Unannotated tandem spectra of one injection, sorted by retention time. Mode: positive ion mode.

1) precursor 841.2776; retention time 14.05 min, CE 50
400.1613[297]
441.1899[295]
449.2530[264]
514.2770[266]
538.2249[324]
553.3105[463]
593.3262[301]
654.3593[999]
655.3552[282]
681.3920[250]
693.3651[356]
726.3885[293]
749.4471[267]
765.4147[315]
767.4431[979]
768.4424[296]
772.4133[514]
773.4191[351]

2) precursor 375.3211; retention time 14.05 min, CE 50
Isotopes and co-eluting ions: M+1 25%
98.1189[712]
109.1364[786]
135.0708[784]
310.0523[999]

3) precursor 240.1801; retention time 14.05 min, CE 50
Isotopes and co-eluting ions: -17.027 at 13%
56.5298[928]
72.3419[865]
79.9155[999]

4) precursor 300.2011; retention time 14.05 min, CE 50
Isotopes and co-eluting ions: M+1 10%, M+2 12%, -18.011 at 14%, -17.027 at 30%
89.0601[999]
93.8787[926]
98.8904[846]
122.2909[931]
136.1835[866]

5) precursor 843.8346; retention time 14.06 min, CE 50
679.9832[999]

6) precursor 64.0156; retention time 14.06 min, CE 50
44.3688[999]
52.0849[925]

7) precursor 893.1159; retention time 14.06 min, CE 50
892.9921[999]
1400.5055[727]

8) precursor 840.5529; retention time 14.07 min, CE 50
1091.8977[719]
5013.4058[999]

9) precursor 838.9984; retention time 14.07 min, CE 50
109.1796[519]
110.0712[958]
137.5354[489]
141.4202[482]
164.6034[461]
228.4242[999]
403.5415[561]
691.0966[630]
795.9592[565]

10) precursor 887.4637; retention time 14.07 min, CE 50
110.0713[999]
202.8331[559]
220.9139[607]
510.6025[652]

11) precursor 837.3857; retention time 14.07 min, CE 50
110.0714[999]
120.0826[453]
196.8789[538]
208.1993[516]
473.7675[505]
523.4843[442]

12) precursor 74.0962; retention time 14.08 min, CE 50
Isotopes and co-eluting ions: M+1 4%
46.0651[105]
74.0964[999]

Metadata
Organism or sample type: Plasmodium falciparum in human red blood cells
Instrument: Thermo Orbitrap Exploris 240
Run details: health: infected; material: red blood cells; time: 8 h; strain: PfD7-GFP; treatment: vehicle (DMSO); chromatography: HILIC; Atlantis Premier BEH Z-HILIC (100 x 2.1mm, 1.7um)
Project: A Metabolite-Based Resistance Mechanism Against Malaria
